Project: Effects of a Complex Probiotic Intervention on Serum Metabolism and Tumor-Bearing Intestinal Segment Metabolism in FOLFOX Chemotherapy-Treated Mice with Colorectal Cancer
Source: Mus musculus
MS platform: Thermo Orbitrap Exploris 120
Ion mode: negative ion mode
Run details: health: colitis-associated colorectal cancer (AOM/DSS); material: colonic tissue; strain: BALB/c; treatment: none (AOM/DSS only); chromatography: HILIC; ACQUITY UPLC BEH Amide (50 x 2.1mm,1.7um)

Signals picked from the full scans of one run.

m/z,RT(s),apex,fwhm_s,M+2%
94.980,8,3.5e6,6,-
248.972,11,1.3e6,3,-
89.024,12,1.7e6,6,-
226.993,12,7.8e7,3,1
98.949,12,1.7e7,2,-
183.004,12,8.5e6,3,-
100.946,12,5.8e6,2,-
155.001,12,2.3e6,27,-
465.302,13,1.5e8,2,3
265.147,13,6.5e7,3,5
172.991,13,6.1e7,3,4
293.178,13,2.7e7,2,3
463.287,13,1.8e7,3,-
337.204,13,1.2e7,2,-
188.985,13,6.7e6,2,-
201.022,13,4.9e6,3,-
217.052,13,3.2e6,2,-
239.030,13,2.9e6,3,-
550.280,13,2.3e6,2,-
468.300,13,1.8e6,2,-
547.305,13,1.8e6,2,-
566.253,13,1.8e6,2,-
117.020,13,1.5e6,3,-
549.284,13,1.5e6,2,-
479.317,13,1.2e6,2,-
421.224,13,1.2e6,2,-
187.041,14,1.2e8,2,1
339.198,14,8.3e7,2,4
309.173,14,3.7e7,3,-
186.045,14,2.9e7,2,-
353.199,14,2.1e7,2,-
397.225,14,1.3e7,3,-
381.230,14,6.1e6,3,-
425.256,14,3.8e6,2,-
190.051,14,3.1e6,2,-
203.001,14,1.6e6,5,-
481.297,14,1.3e6,2,-
477.302,14,1.2e6,2,-
325.183,15,9.9e7,3,4
311.167,15,9.4e7,3,4
297.152,15,4.0e7,3,4
441.251,15,5.5e6,3,-
469.282,15,1.7e6,3,-
323.167,15,1.6e6,3,-
126.904,15,1.2e6,4,-
212.001,15,2.6e7,3,4
303.051,15,1.7e7,3,-
112.985,15,7.2e6,3,-
302.055,15,4.3e6,2,-
485.277,15,3.0e6,3,-
94.980,15,2.9e6,5,-
197.019,15,2.5e6,2,-
119.975,16,4.8e7,5,4
146.965,16,2.4e7,3,-
239.059,16,9.9e6,3,-
223.027,16,8.3e6,3,-
313.077,16,7.0e6,3,-
141.016,16,6.3e6,12,-
703.549,16,5.8e6,2,-
675.518,16,5.7e6,2,-
165.040,16,5.7e6,3,-
677.533,16,5.7e6,2,-
651.518,16,3.7e6,3,-
196.010,16,2.5e6,2,-
653.536,16,2.4e6,3,-
529.303,16,2.3e6,3,-
205.159,16,2.3e6,2,-
573.329,16,2.2e6,2,-
116.907,16,1.4e6,2,-
415.304,17,8.7e7,2,-
413.289,17,6.4e7,2,-
437.289,17,3.6e7,2,-
439.305,17,2.4e7,2,-
461.289,17,1.4e7,2,-
285.221,17,7.3e6,3,-
391.260,17,5.3e6,2,-
239.030,17,5.2e6,3,-
181.991,17,3.8e6,2,-
211.133,17,3.7e6,3,-
309.221,17,3.7e6,3,-
399.310,17,2.8e6,2,-
82.954,17,2.2e6,3,-
867.512,17,2.7e7,2,-
841.499,17,2.4e7,2,-
239.128,17,2.2e7,3,-
389.289,17,1.8e7,3,-
869.529,17,1.8e7,2,-
843.513,17,1.6e7,2,-
845.529,17,1.1e7,2,-
263.040,17,9.9e6,2,-
195.138,17,9.5e6,2,-
709.478,17,9.3e6,2,-
103.003,17,8.9e6,2,-
158.060,17,5.6e6,2,-
737.509,17,5.0e6,2,23
75.008,17,4.9e6,2,-
99.008,17,3.9e6,2,-
847.543,17,3.6e6,2,-
736.497,17,2.3e6,2,-
712.494,17,1.7e6,3,-
819.514,18,4.6e7,3,-
795.514,18,3.0e7,2,-
821.529,18,2.8e7,3,-
817.499,18,2.7e7,3,-
793.499,18,1.9e7,2,-
823.544,18,1.7e7,2,-
388.251,18,4.9e6,3,-
331.263,19,1.7e8,2,-
771.514,19,6.6e7,2,-
153.981,19,6.5e7,2,-
773.530,19,5.1e7,2,14
333.279,19,2.7e7,2,-
769.499,19,2.5e7,2,-
357.278,19,2.4e7,2,-
337.310,19,2.0e7,2,-
360.297,19,7.4e6,2,-
362.235,19,5.5e6,2,-
80.965,19,5.1e6,2,-
174.055,19,4.8e6,3,-
799.544,19,4.3e6,2,-
121.029,19,1.8e6,3,-
303.231,19,1.2e9,3,2
327.231,19,6.6e8,3,-
305.247,19,2.0e8,4,-
329.247,19,7.5e7,4,-
747.515,19,6.3e7,3,-
609.485,19,4.1e7,2,-
307.263,19,3.0e7,4,-
301.216,19,2.8e7,3,15
585.486,19,2.8e7,2,-
309.278,19,2.5e7,4,-
657.483,19,2.1e7,3,-
187.050,19,1.8e7,4,-
583.470,19,1.7e7,3,-
587.501,19,1.7e7,2,-
745.499,19,1.6e7,2,-
159.056,19,1.5e7,2,-
611.501,19,1.5e7,4,-
110.975,19,1.3e7,2,-
613.517,19,7.5e6,4,-
762.504,19,6.5e6,4,25
605.455,19,5.7e6,4,-
653.453,19,5.6e6,3,-
740.521,19,5.2e6,4,-
786.504,19,5.0e6,4,-
743.483,19,3.1e6,2,-
615.532,19,2.6e6,4,-
249.006,19,2.4e6,2,-
591.534,19,2.4e6,2,-
317.211,19,2.3e6,3,-
339.209,19,2.0e6,3,-
761.529,19,1.9e6,3,-
363.207,19,1.8e6,2,-
276.028,19,1.7e6,5,-
75.808,19,1.7e6,2,-
169.040,19,1.6e6,2,-
293.247,19,1.3e6,3,-
297.278,19,1.2e6,3,-
766.506,19,1.2e6,11,-
281.247,20,5.1e8,4,2
279.232,20,2.9e8,5,-
255.232,20,2.5e8,5,-
283.263,20,1.2e8,5,-
253.216,20,9.7e7,5,-
277.216,20,1.8e7,5,-
563.502,20,1.5e7,3,-
267.232,20,6.9e6,5,-
535.471,20,5.6e6,4,-
269.247,20,5.4e6,5,-
295.263,20,3.0e6,4,-
335.077,20,1.6e6,5,-
645.425,20,1.4e6,3,-
377.235,21,4.2e6,5,-
399.219,21,3.7e6,5,-
388.209,21,2.7e6,4,-
375.219,21,2.2e6,5,-
485.274,21,2.1e6,3,-
385.234,21,2.1e6,5,-
404.182,21,2.0e6,4,-
533.455,21,2.0e6,5,-
412.209,21,1.4e6,4,-
379.224,21,1.4e6,7,-
428.182,21,1.2e6,4,-
379.250,21,1.2e6,5,-
516.258,21,1.0e7,3,-
223.996,21,8.3e6,3,35
188.034,21,7.6e6,5,-
494.275,21,3.4e6,3,-
220.061,21,2.1e6,4,-
520.289,21,2.1e6,3,-
189.066,21,2.1e6,4,-
518.274,21,1.3e6,3,-
401.233,21,1.2e6,6,-
251.015,22,3.3e7,5,2
119.976,22,2.1e7,7,-
492.258,22,1.9e7,3,-
241.216,22,9.2e6,5,-
470.274,22,7.2e6,3,-
468.258,22,5.6e6,3,-
160.040,22,3.5e6,5,-
511.471,22,2.3e6,4,-
509.455,22,2.3e6,4,-
255.245,22,1.8e6,3,-
472.290,22,1.6e6,3,-
361.235,22,1.2e6,7,-
249.185,22,1.2e6,5,-
227.201,23,1.8e7,5,-
127.998,23,1.5e7,4,-
188.019,23,7.3e6,4,-
444.258,23,4.2e6,3,-
88.004,23,3.7e6,4,-
351.219,23,3.1e6,5,-
116.035,23,2.7e6,5,-
442.243,23,2.3e6,3,-
145.014,23,2.2e6,7,-
765.504,23,2.0e6,8,-
789.504,23,1.7e6,7,-
337.235,23,1.7e6,5,-
225.185,23,1.4e6,5,-
100.004,23,1.3e6,5,-
162.939,23,1.2e6,13,-
343.226,23,7.3e6,3,-
199.169,23,2.8e6,3,-
271.227,23,2.8e6,5,-
508.253,23,2.5e6,3,-
399.274,23,2.4e6,3,-
373.258,23,2.2e6,3,-
421.258,23,2.0e6,3,-
397.258,23,1.5e6,3,-
86.024,23,1.4e6,5,-
319.226,24,3.9e7,3,-
769.499,24,5.4e6,3,-
163.039,24,4.1e6,3,-
190.050,24,3.3e6,3,-
171.138,24,3.2e6,3,-
177.040,24,2.9e6,3,-
797.530,24,2.5e6,3,-
783.515,24,1.8e6,5,-
317.211,24,1.8e6,3,-
358.240,24,1.7e6,3,-
474.261,24,1.7e6,11,-
323.258,24,1.7e6,3,-
309.169,24,1.4e6,3,-
743.520,24,1.3e6,9,-
807.515,24,1.3e6,5,-
307.226,24,1.3e6,3,-
477.280,24,1.2e6,13,-
747.515,25,4.0e7,3,11
407.255,25,2.8e7,3,-
295.227,25,1.9e7,3,-
122.975,25,1.8e7,5,-
433.271,25,7.7e6,3,-
745.499,25,5.8e6,3,-
297.242,25,4.5e6,3,-
596.281,25,2.5e6,3,-
342.246,25,2.4e6,2,-
299.258,25,2.3e6,5,-
719.484,25,1.6e6,2,-
761.531,25,1.5e6,3,-
883.531,25,1.4e6,4,26
775.544,25,1.3e6,2,-
431.255,25,1.2e6,2,-
157.123,25,3.7e7,3,-
293.175,25,2.2e7,3,-
129.055,25,9.7e6,12,-
236.104,25,2.7e6,3,-
281.211,25,2.6e6,3,-
356.170,25,2.3e6,3,-
221.154,25,1.8e6,3,-
335.221,25,1.3e6,5,-
268.030,26,1.8e7,4,3
279.195,26,1.3e7,3,-
173.008,26,7.0e6,4,-
205.035,26,6.6e6,3,-
236.004,26,6.2e6,5,-
241.011,26,4.6e6,3,33
449.266,26,2.2e6,3,-
241.072,26,1.8e6,2,-
142.998,26,1.7e6,4,-
451.282,26,1.6e6,3,-
239.164,26,1.6e6,3,-
241.180,26,1.2e6,3,-
158.201,27,5.7e6,3,-
423.250,27,3.4e6,3,-
129.019,27,2.8e6,7,-
143.107,27,2.4e6,3,-
112.988,27,2.2e6,5,-
229.038,27,1.5e6,3,-
340.117,27,1.8e6,3,-
233.029,27,1.8e6,6,-
437.304,27,1.3e6,3,-
435.286,28,9.5e6,3,-
80.916,28,5.1e6,3,-
476.276,28,4.1e6,12,-
284.960,28,1.9e6,3,-
286.958,28,1.8e6,3,-
121.040,28,1.2e6,3,-
409.271,29,9.8e6,3,3
213.149,29,1.6e6,3,-
140.986,29,1.4e6,35,-
146.965,29,5.2e6,7,-
141.016,30,6.1e6,21,-
89.024,31,1.0e7,2,2
351.216,31,8.4e6,3,-
414.212,31,7.3e6,3,-
125.035,31,3.0e6,2,-
333.206,31,2.3e6,3,-
379.013,32,6.1e7,3,3
189.003,32,5.0e7,3,1
89.024,32,4.0e7,3,1
117.019,32,3.3e7,3,-
122.975,32,2.4e7,7,5
161.008,32,1.5e7,3,-
71.014,32,1.1e7,3,-
628.962,32,7.9e6,3,11
400.996,32,7.4e6,3,4
312.986,32,7.4e6,3,3
288.928,32,6.3e6,3,-
612.988,32,6.3e6,3,6
329.011,32,6.2e6,3,-
606.980,32,4.7e6,3,-
416.970,32,3.3e6,3,-
344.985,32,3.2e6,3,-
666.287,32,3.0e6,3,-
840.955,32,2.8e6,3,-
257.027,32,2.5e6,3,-
199.022,32,2.4e6,3,-
644.936,32,2.4e6,3,-
210.985,32,2.3e6,3,-
856.929,32,2.0e6,3,-
591.007,32,1.8e6,3,-
824.981,32,1.5e6,2,-
309.986,32,1.4e6,3,-
273.001,32,1.3e6,3,-
196.010,33,1.3e7,3,-
201.996,33,1.3e6,5,-
254.014,34,2.2e6,3,-
193.022,34,1.2e6,2,-
111.019,35,1.9e8,3,-
112.017,35,1.4e6,3,-
892.606,35,4.6e6,2,-
824.578,35,4.1e6,2,-
852.610,35,4.0e6,3,22
115.040,35,3.0e6,12,-
850.594,35,2.0e6,3,-
890.589,35,1.9e6,2,-
848.578,35,1.3e6,3,-
868.603,36,1.8e7,3,15
772.525,36,1.5e7,3,-
866.588,36,8.5e6,3,-
774.539,36,8.2e6,3,-
864.572,36,6.5e6,3,-
776.555,36,3.6e6,3,-
770.510,36,2.5e6,3,-
826.595,36,2.3e6,3,-
871.578,36,1.9e6,3,15
722.509,37,4.0e7,3,16
748.525,37,3.3e7,3,-
746.509,37,3.1e7,3,-
840.572,37,2.8e7,3,-
750.540,37,1.6e7,3,15
149.060,37,3.1e6,5,-
843.548,37,2.2e6,3,-
838.557,37,1.8e6,3,-
241.082,37,1.7e6,3,-
778.571,37,1.5e6,3,19
83.170,37,1.4e6,3,-
736.526,37,1.3e6,3,-
155.020,37,1.2e6,5,-
93.398,37,1.2e6,3,-
842.587,37,1.2e7,3,-
844.603,37,8.2e6,3,24
788.520,37,5.0e6,3,-
557.286,37,2.6e6,3,-
559.302,37,2.4e6,3,-
720.494,37,1.9e6,3,-
786.504,37,1.2e6,3,-
766.536,38,1.4e7,3,15
764.519,38,9.6e6,3,-
762.504,38,9.6e6,3,-
555.270,38,9.0e6,3,-
726.541,38,2.7e6,4,23
353.232,38,2.0e6,5,-
333.206,38,1.8e6,6,-
804.610,38,1.7e6,4,10
816.572,39,1.8e7,5,-
818.588,39,1.5e7,5,11
738.505,39,6.5e6,4,-
531.270,39,3.3e6,3,-
700.526,39,3.1e6,4,-
814.557,39,2.4e6,4,-
736.489,39,1.9e6,4,-
698.510,39,1.7e6,3,-
819.548,39,1.6e6,9,-
821.562,39,1.3e6,10,16
512.266,39,1.2e6,3,-
509.286,39,9.8e6,4,-
790.558,40,1.1e7,5,-
742.536,40,2.9e6,6,-
740.520,40,2.9e6,5,-
